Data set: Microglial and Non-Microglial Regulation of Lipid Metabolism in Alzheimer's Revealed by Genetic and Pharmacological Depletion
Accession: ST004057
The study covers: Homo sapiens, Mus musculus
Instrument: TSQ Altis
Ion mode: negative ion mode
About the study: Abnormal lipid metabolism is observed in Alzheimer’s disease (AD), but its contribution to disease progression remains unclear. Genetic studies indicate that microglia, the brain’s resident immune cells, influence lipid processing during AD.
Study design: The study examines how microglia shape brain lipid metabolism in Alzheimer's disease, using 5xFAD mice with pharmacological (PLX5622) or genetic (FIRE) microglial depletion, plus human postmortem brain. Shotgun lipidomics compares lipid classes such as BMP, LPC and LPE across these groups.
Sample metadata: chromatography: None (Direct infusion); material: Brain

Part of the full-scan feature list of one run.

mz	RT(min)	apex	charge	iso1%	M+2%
971.1	0.68	6.5e4	-	-	-
746.2	0.69	1.9e5	-	-	-
759.5	0.69	1.1e5	-	-	-
821.7	0.69	1.1e5	-	-	-
851.1	0.69	1.0e5	1	78	-
871.8	0.69	1.0e5	-	-	-
609.3	0.69	9.9e4	-	-	-
785.3	0.69	9.3e4	-	-	-
824.3	0.69	9.0e4	-	-	-
854.6	0.69	9.0e4	-	-	-
650.0	0.69	8.6e4	-	-	-
976.6	0.69	8.4e4	-	-	-
975.8	0.69	7.6e4	-	-	-
955.0	0.69	7.5e4	1	93	-
909.2	0.69	6.3e4	-	-	-
872.7	0.71	1.2e5	-	-	-
825.2	0.71	1.1e5	-	-	-
866.8	0.71	1.0e5	-	-	-
632.8	0.71	9.7e4	-	-	-
737.5	0.71	9.1e4	-	-	-
910.7	0.71	8.6e4	-	-	-
962.0	0.71	8.3e4	-	-	-
833.9	0.71	7.7e4	-	-	-
602.4	0.71	7.3e4	-	-	-
639.1	0.71	7.2e4	-	-	-
979.5	0.71	6.3e4	-	-	-
833.3	0.72	1.2e5	-	-	-
820.0	0.72	1.2e5	-	-	-
858.5	0.72	1.0e5	-	-	-
645.9	0.72	8.7e4	-	-	-
828.5	0.72	8.7e4	-	-	-
892.1	0.72	8.5e4	1	70	-
705.5	0.72	8.3e4	-	-	-
902.1	0.72	7.8e4	-	-	-
921.3	0.72	7.4e4	-	-	-
994.1	0.72	6.1e4	-	-	-
959.3	0.72	5.9e4	-	-	-
964.9	0.72	5.7e4	-	-	-
764.5	0.73	1.4e5	-	-	-
812.5	0.73	1.2e5	-	-	-
702.0	0.73	1.2e5	-	-	-
699.1	0.73	9.9e4	-	-	-
753.9	0.73	9.6e4	-	-	-
755.1	0.73	8.9e4	-	-	-
613.7	0.73	8.8e4	-	-	-
801.8	0.73	8.8e4	-	-	-
829.6	0.73	8.2e4	-	-	-
928.1	0.73	7.9e4	-	-	-
868.1	0.73	7.5e4	-	-	-
652.6	0.73	7.3e4	-	-	-
605.2	0.73	6.9e4	-	-	-
880.0	0.73	6.9e4	-	-	-
903.5	0.73	5.1e4	-	-	-
773.3	0.75	1.2e5	-	-	-
630.9	0.75	9.9e4	-	-	-
749.9	0.75	9.8e4	-	-	-
650.6	0.75	9.7e4	-	-	-
888.9	0.75	9.3e4	-	-	-
676.2	0.75	8.2e4	-	-	-
950.8	0.75	8.1e4	-	-	-
924.1	0.75	7.7e4	-	-	-
656.5	0.75	7.6e4	-	-	-
935.8	0.75	7.6e4	-	-	-
949.8	0.75	7.1e4	-	-	-
989.7	0.75	6.4e4	-	-	-
911.2	0.75	5.6e4	-	-	-
747.3	0.76	1.3e5	-	-	-
861.2	0.76	9.7e4	-	-	-
904.9	0.76	9.3e4	1	83	-
677.7	0.76	8.7e4	-	-	-
648.6	0.76	8.7e4	-	-	-
612.1	0.76	7.6e4	-	-	-
931.8	0.76	7.3e4	-	-	-
653.5	0.76	7.3e4	-	-	-
958.1	0.76	6.4e4	-	-	-
636.2	0.76	6.3e4	-	-	-
875.9	0.78	9.9e4	-	-	-
896.4	0.78	9.0e4	-	-	-
740.5	0.78	8.9e4	-	-	-
918.2	0.78	8.5e4	-	-	-
937.3	0.78	7.9e4	-	-	-
706.4	0.78	7.8e4	-	-	-
823.8	0.78	7.6e4	-	-	-
629.9	0.78	6.7e4	-	-	-
606.0	0.78	6.6e4	-	-	-
645.3	0.78	5.3e4	-	-	-
742.4	0.79	1.3e5	-	-	-
626.8	0.79	1.1e5	-	-	-
870.7	0.79	9.3e4	-	-	-
943.6	0.79	7.5e4	-	-	-
929.0	0.79	7.1e4	-	-	-
947.3	0.79	6.8e4	-	-	-
867.2	0.79	6.4e4	-	-	-
728.8	0.80	1.6e5	-	-	-
795.9	0.80	1.2e5	-	-	-
704.9	0.80	1.0e5	-	-	-
732.8	0.80	9.8e4	-	-	-
970.4	0.80	9.3e4	-	-	-
925.5	0.80	8.5e4	-	-	-
800.7	0.80	8.2e4	-	-	-
